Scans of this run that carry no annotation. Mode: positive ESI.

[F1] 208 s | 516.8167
over 50%: 133.087, 89.061
10 to 50%: 265.167, 221.139, 188.104, 177.112, 155.103, 124.082, 102.069, 87.045
up to 10%: 510.312, 505.296, 283.176, 243.146, 228.134, 199.123, 164.111, 146.095, 131.072, 107.072, 104.111, 103.041

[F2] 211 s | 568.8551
over 50%: 177.114, 133.087, 89.060
10 to 50%: 568.854, 567.300, 560.846, 492.278, 353.213, 353.179, 295.696, 265.171, 254.150, 243.154, 221.140, 199.125, 87.045
up to 10%: 552.293, 523.283, 210.116, 175.098, 166.092, 102.069

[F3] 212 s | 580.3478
over 50%: 133.087, 89.060
10 to 50%: 580.351, 577.871, 577.367, 572.342, 571.838, 571.337, 569.857, 569.359, 568.853, 276.156, 265.166, 243.154, 221.141, 199.126, 188.106, 177.114, 166.092
up to 10%: 560.346, 254.144, 134.089

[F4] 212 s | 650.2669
over 50%: 650.267, 570.313, 510.296, 412.320
10 to 50%: 648.419, 647.331, 590.249, 571.314, 552.304, 511.294, 492.273, 472.345, 463.253, 443.311, 430.327, 413.326, 353.179, 273.218, 255.212, 161.131, 160.119, 89.060

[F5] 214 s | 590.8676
over 50%: 177.113, 133.087, 89.060
10 to 50%: 590.866, 589.319, 582.354, 295.692, 265.163, 243.154, 221.138, 199.128, 188.105, 155.098, 102.073, 87.045, 80.057
up to 10%: 582.869, 353.220, 232.132, 178.118, 175.100, 134.088

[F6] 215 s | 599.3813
over 50%: 133.087, 89.061
10 to 50%: 599.382, 591.373, 590.872, 283.175, 221.140, 177.115, 103.041, 87.045, 80.056
up to 10%: 593.839, 593.347, 591.876, 317.704, 265.163, 254.147, 243.156, 210.117, 175.097, 155.101, 124.082

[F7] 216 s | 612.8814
over 50%: 177.113, 133.088, 89.060
10 to 50%: 612.874, 604.367, 295.697, 265.167, 243.157, 221.140, 199.131, 131.072, 87.045
up to 10%: 611.330, 609.346, 397.247, 287.175, 232.130, 230.154, 208.141, 188.111, 124.081, 102.068

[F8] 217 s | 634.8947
over 50%: 221.138, 133.087, 89.061
10 to 50%: 634.894, 633.342, 397.247, 243.155, 177.115, 131.071, 117.092, 87.045
up to 10%: 631.366, 626.367, 327.207, 309.191, 295.704, 287.182, 265.164, 235.117, 175.094, 155.098, 102.072

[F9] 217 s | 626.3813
over 50%: 623.033
10 to 50%: 624.376, 624.038, 221.139, 177.112, 133.088, 89.061
up to 10%: 623.877, 622.023, 620.384, 619.863, 615.876, 615.360, 541.005, 476.999, 331.958, 269.936, 243.944, 243.151, 199.125, 166.091, 87.044

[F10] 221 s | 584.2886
over 50%: 584.289, 524.270, 353.179
10 to 50%: 525.271, 444.313, 426.309, 354.184, 255.215, 161.134
up to 10%: 582.360, 526.256, 495.254, 486.314, 445.318, 437.238, 427.306, 408.285, 192.103, 179.069, 178.084, 121.107, 107.088

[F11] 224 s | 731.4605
over 50%: 731.462, 133.088, 89.060
10 to 50%: 723.448, 722.950, 199.128, 177.113, 124.082, 102.067, 87.045
up to 10%: 724.445, 723.966, 717.374, 701.397, 576.169, 530.352, 411.161, 331.173, 283.191, 265.168, 175.094, 89.043

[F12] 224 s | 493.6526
over 50%: 177.113, 133.087, 89.060
10 to 50%: 232.130, 221.139, 155.102, 146.093, 144.078, 131.069, 124.081, 102.068, 80.054
up to 10%: 270.843, 265.170, 243.156, 215.130, 210.121, 199.128, 166.090, 151.099, 90.065, 87.046

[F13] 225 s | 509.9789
over 50%: 215.129, 177.115, 133.087, 89.061
10 to 50%: 497.297, 265.162, 254.145, 243.153, 221.139, 210.119, 199.126, 155.098, 124.084
up to 10%: 498.962, 479.283, 232.132, 188.109, 146.094, 144.077, 131.071, 103.043, 102.068

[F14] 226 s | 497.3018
over 50%: 215.129, 133.087
10 to 50%: 480.285, 479.279, 259.154, 221.143, 216.135, 199.130, 177.115, 155.101, 146.095, 89.060
up to 10%: 391.232, 303.184, 265.169, 222.143, 210.119, 197.119, 188.106, 103.040, 87.045, 80.056

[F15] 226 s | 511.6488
over 50%: 215.129
10 to 50%: 497.295, 479.283, 259.155, 221.137, 177.113, 155.101, 133.087, 89.060
up to 10%: 480.284, 391.235, 347.204, 303.184, 265.169, 243.150, 232.128, 216.132, 210.117, 199.124, 166.089, 124.081, 80.057

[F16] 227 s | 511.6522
over 50%: 215.129
10 to 50%: 479.288, 221.139, 177.114, 133.087, 89.061
up to 10%: 497.293, 347.207, 303.182, 259.159, 243.150, 216.133, 210.120, 199.129, 188.104, 166.092, 155.099, 144.079, 125.097, 124.084, 87.046, 80.056

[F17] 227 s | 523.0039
over 50%: 133.087, 89.061
10 to 50%: 520.281, 265.163, 221.142, 199.128, 188.106, 177.113, 168.107, 155.098, 124.080, 102.067, 87.045, 80.056
up to 10%: 519.278, 463.237, 243.154, 232.133, 166.095, 144.076, 134.091, 107.075

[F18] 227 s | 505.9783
over 50%: 177.112, 133.087, 89.061
10 to 50%: 243.152, 221.144, 199.128, 164.107, 155.099, 146.094, 134.092, 124.082, 102.069, 87.045
up to 10%: 504.322, 417.253, 309.186, 283.180, 265.173, 254.145, 186.110, 131.073, 117.090

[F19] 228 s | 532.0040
over 50%: 133.087, 89.061
10 to 50%: 295.692, 276.150, 265.168, 254.145, 243.154, 241.829, 221.141, 210.118, 199.126, 188.107, 177.114, 166.092, 155.099, 146.091, 124.082, 87.044
up to 10%: 318.205, 239.150, 215.129, 80.057

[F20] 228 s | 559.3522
over 50%: 215.129
10 to 50%: 559.352, 541.321, 523.311, 303.183, 259.154, 216.132
up to 10%: 542.324, 524.313, 391.230, 347.209, 304.185, 197.118, 177.113, 171.105, 133.087, 125.098, 89.060

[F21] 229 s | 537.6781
over 50%: 177.114, 133.087, 89.060
10 to 50%: 265.168, 243.156, 221.140, 215.129, 199.129, 155.102, 146.094, 124.082, 117.093, 102.070
up to 10%: 523.310, 347.205, 309.193, 303.181, 287.182, 175.096, 144.076, 87.045, 80.056

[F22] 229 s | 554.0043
over 50%: 215.129, 177.113, 133.087, 89.061
10 to 50%: 541.321, 309.191, 259.156, 243.154, 232.135, 221.138, 188.109, 178.119, 166.091, 146.094, 144.081, 124.082
up to 10%: 547.008, 303.181, 265.161, 199.127, 155.101, 117.092

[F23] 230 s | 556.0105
over 50%: 215.130
10 to 50%: 541.321, 523.308, 303.182, 221.138, 199.125, 177.114, 155.101, 133.087, 89.060
up to 10%: 265.166, 259.155, 243.153, 232.131, 216.132, 197.122, 188.106, 168.109, 146.095, 117.091, 87.045, 80.056

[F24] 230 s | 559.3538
over 50%: 215.130
10 to 50%: 559.355, 541.326, 523.312, 303.183, 259.159, 221.140, 199.128, 177.114, 133.087, 89.061, 87.045
up to 10%: 542.330, 524.316, 243.155, 216.133, 197.121, 155.101, 146.095, 124.083, 102.070, 80.054

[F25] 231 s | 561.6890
over 50%: 215.130, 177.116, 133.087, 89.060
10 to 50%: 559.355, 558.359, 541.323, 353.212, 303.178, 265.164, 243.153, 221.135, 210.120, 199.126, 190.125, 166.094, 164.105, 155.104, 103.037, 102.068, 87.043, 80.054

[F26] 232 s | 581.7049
over 50%: 215.129, 177.113, 133.087, 89.061
10 to 50%: 578.023, 577.684, 576.368, 567.337, 485.296, 259.157, 254.142, 243.152, 221.139, 199.128, 175.098, 166.092, 134.091, 131.070, 124.082, 115.078, 80.055
up to 10%: 155.098

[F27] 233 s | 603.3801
over 50%: 215.129
10 to 50%: 603.379, 585.349, 567.337, 259.155, 216.132, 133.088
up to 10%: 601.676, 601.343, 600.361, 586.350, 568.348, 347.210, 304.188, 303.178, 260.158, 199.130, 197.120, 177.114, 171.102, 125.097, 89.060

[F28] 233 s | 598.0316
over 50%: 215.129, 133.088
10 to 50%: 592.688, 585.359, 243.159, 221.138, 177.113, 166.093, 89.061, 87.046
up to 10%: 595.333, 594.005, 567.343, 347.206, 309.196, 303.177, 298.165, 259.156, 197.120, 155.100, 146.093, 124.084

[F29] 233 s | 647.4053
over 50%: 215.129
10 to 50%: 647.407, 629.375, 303.181, 259.156, 216.132, 133.087
up to 10%: 631.374, 630.375, 612.368, 611.365, 479.286, 347.208, 304.187, 285.171, 260.163, 241.146, 221.140, 197.119, 177.114, 125.097, 89.060

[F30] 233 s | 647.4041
over 50%: 215.129
10 to 50%: 647.404, 629.376, 303.181, 259.156, 89.061
up to 10%: 630.371, 613.377, 612.368, 611.366, 435.256, 391.235, 347.207, 260.160, 241.145, 216.132, 197.121, 133.088

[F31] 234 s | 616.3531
over 50%: 616.350, 215.128, 89.062
10 to 50%: 614.696, 614.346, 599.323, 353.194, 267.940, 248.921, 247.931, 246.929, 245.939, 232.132, 212.917, 210.116, 188.111, 182.974, 177.114, 144.079, 133.088, 125.094, 87.045

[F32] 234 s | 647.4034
over 50%: 215.129
10 to 50%: 647.406, 629.373, 611.365, 303.182, 259.155, 216.132, 89.061
up to 10%: 630.380, 612.366, 391.232, 347.205, 304.187, 241.146, 198.123, 197.119, 177.115, 133.087, 125.096

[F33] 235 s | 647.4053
over 50%: 215.129
10 to 50%: 647.401, 629.376, 347.206, 303.182, 259.156, 216.131, 133.087, 89.060
up to 10%: 630.372, 611.367, 391.239, 197.117, 177.115, 125.096

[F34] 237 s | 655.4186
over 50%: 177.113, 133.087, 89.060
10 to 50%: 655.413, 652.372, 652.337, 651.421, 650.070, 649.748, 595.592, 517.334, 276.167, 243.163, 221.138, 200.129, 166.085, 155.100, 146.094, 134.087, 124.081, 87.045, 80.057

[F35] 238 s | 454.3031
over 50%: 199.133
10 to 50%: 454.301, 419.257, 331.214, 201.139, 200.137
up to 10%: 452.319, 373.266, 357.204, 337.176, 245.191, 243.175, 243.145, 229.146, 219.117, 196.134, 175.151, 165.091, 133.084, 109.100, 89.062, 80.053

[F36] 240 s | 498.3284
over 50%: 199.133
10 to 50%: 498.326, 463.286, 89.061
up to 10%: 481.294, 464.298, 439.199, 381.333, 331.212, 265.165, 258.820, 229.146, 200.136, 177.115, 161.134, 155.106, 146.093, 133.086, 124.078, 115.077, 109.103, 87.043

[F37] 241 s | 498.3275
over 50%: 199.135
10 to 50%: 498.326, 463.291, 200.138
up to 10%: 464.270, 423.210, 406.243, 375.240, 346.213, 331.215, 247.203, 243.163, 229.145, 215.129, 199.998, 196.140, 177.117, 139.074, 133.091, 109.103, 93.069, 85.066

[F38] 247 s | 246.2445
over 50%: 246.244
10 to 50%: 106.089
up to 10%: 229.239, 228.232, 204.164, 202.220, 192.018, 151.110, 124.086, 117.054, 107.090, 93.072, 88.075, 82.945

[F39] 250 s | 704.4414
over 50%: 704.447, 229.144
10 to 50%: 317.199, 274.170, 273.166, 230.148, 133.089
up to 10%: 688.398, 613.372, 603.329, 583.206, 546.804, 440.837, 414.350, 361.221, 301.196, 214.090, 183.137, 147.118, 125.101, 109.104, 89.060

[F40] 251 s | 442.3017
over 50%: 143.108
10 to 50%: 442.303, 425.277
up to 10%: 426.274, 275.186, 144.110, 133.087, 89.062

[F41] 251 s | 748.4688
over 50%: 748.472, 229.146
10 to 50%: 731.457, 714.438, 643.714, 494.297, 388.201, 295.009, 273.154, 231.152, 230.150, 169.093, 167.024, 155.110, 133.089, 89.061
up to 10%: 633.424, 526.274, 421.018, 232.097, 217.165, 131.062

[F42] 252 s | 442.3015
over 50%: 143.108
10 to 50%: 442.305, 425.275
up to 10%: 426.283, 144.110, 137.134, 133.084, 89.060

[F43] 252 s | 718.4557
over 50%: 718.463, 199.133
10 to 50%: 200.138, 177.114, 133.086, 89.059
up to 10%: 683.417, 675.538, 515.496, 490.366, 383.889, 352.097, 287.163, 285.170, 269.179, 191.062, 155.117, 131.091, 124.079, 117.097, 102.073, 87.045

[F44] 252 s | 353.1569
over 50%: 353.160
10 to 50%: 293.136, 151.109, 117.072
up to 10%: 351.173, 333.213, 313.945, 291.121, 270.942, 252.721, 235.134, 233.116, 193.122, 192.181, 177.050, 175.116, 139.051, 133.101, 109.103, 97.066, 95.054, 79.031

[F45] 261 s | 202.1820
over 50%: 202.181
10 to 50%: 184.169, 174.188
up to 10%: 185.173, 175.191, 174.859, 168.145, 161.100, 156.178, 131.985

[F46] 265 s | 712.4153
over 50%: 712.417
10 to 50%: 488.339, 143.110, 133.085
up to 10%: 710.471, 709.449, 677.331, 652.342, 627.399, 569.223, 489.362, 411.239, 385.089, 378.995, 361.358, 335.205, 241.154, 201.109, 177.117, 166.091, 153.029, 107.087

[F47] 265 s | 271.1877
over 50%: 271.186
10 to 50%: 253.224
up to 10%: 265.168, 265.001, 254.847, 247.968, 225.038, 223.029, 218.158, 203.141, 183.043, 174.994, 167.084, 155.142

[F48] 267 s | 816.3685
over 50%: 816.369, 429.119, 385.090
10 to 50%: 800.339, 799.344, 782.350, 677.766, 645.881, 633.196, 518.176, 517.164, 488.356, 473.152, 430.136, 386.098, 271.213, 267.198, 237.067, 194.056, 133.087, 121.104, 89.064

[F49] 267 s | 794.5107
over 50%: 794.508, 143.109
10 to 50%: 700.318, 238.260, 155.102, 133.089, 89.061
up to 10%: 792.467, 792.329, 790.919, 734.272, 711.958, 689.927, 641.949, 602.719, 457.027, 364.836, 284.162, 237.084, 188.156, 144.111, 90.098

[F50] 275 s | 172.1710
over 50%: 172.170
up to 10%: 150.011, 130.062, 127.112

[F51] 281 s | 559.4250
over 50%: 541.394, 117.093
10 to 50%: 559.430, 547.808, 542.393, 528.700, 505.337, 490.138, 479.134, 375.206, 319.191, 291.219, 233.174, 197.156, 176.137, 175.133, 160.151, 148.119, 133.897, 124.079, 89.059, 83.088

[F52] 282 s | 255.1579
over 50%: 255.159
10 to 50%: 156.071
up to 10%: 241.111, 240.122, 239.164, 237.142, 226.990, 195.143, 177.125, 149.136, 146.072, 129.072, 91.044

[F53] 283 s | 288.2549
over 50%: 288.256
10 to 50%: 242.244, 88.077
up to 10%: 284.241, 278.122, 243.210, 228.148, 227.206, 211.126, 195.107, 174.090, 171.135, 170.818, 160.120, 153.130, 147.105, 144.084, 139.076, 126.047, 120.068, 113.061, 94.072

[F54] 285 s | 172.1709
over 50%: 172.170
up to 10%: 169.993, 145.974, 131.929, 130.162, 116.109, 110.106, 102.089

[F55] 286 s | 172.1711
over 50%: 172.172
up to 10%: 128.117, 127.121, 126.994, 109.104

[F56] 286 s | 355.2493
over 50%: 355.249
10 to 50%: 353.303, 353.227, 337.174, 294.185, 289.854, 267.096, 251.120, 240.151, 139.087, 138.024, 117.072
up to 10%: 353.152, 337.260, 312.858, 310.222, 304.221, 209.035, 190.168, 185.032, 165.081, 133.089

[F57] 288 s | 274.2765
over 50%: 274.275
10 to 50%: 171.139
up to 10%: 256.263, 239.175, 223.098, 222.080, 219.102, 209.830, 175.111, 172.142, 131.050, 112.087, 96.076, 91.054

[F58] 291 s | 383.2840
over 50%: 171.139
10 to 50%: 365.254, 172.142
up to 10%: 366.255

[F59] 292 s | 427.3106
over 50%: 171.139
10 to 50%: 409.280, 172.142
up to 10%: 427.310, 410.282

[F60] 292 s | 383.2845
over 50%: 171.139
10 to 50%: 365.254, 172.142
up to 10%: 366.255

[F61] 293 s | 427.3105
over 50%: 171.139
10 to 50%: 409.280, 172.143
up to 10%: 410.284, 133.088, 89.061

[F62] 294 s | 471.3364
over 50%: 171.139
10 to 50%: 453.307, 172.143
up to 10%: 471.337, 454.309, 133.087, 89.060

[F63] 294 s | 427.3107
over 50%: 171.139
10 to 50%: 409.281, 172.142
up to 10%: 427.309, 410.286, 89.060

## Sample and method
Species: Homo sapiens
Instrument: maXis impact HD
Extract: 90% ethanol-water
Method: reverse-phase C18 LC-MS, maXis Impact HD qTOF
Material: stool (fecal swab)
Project: American Gut Phase 1 - Metabolomics
MassIVE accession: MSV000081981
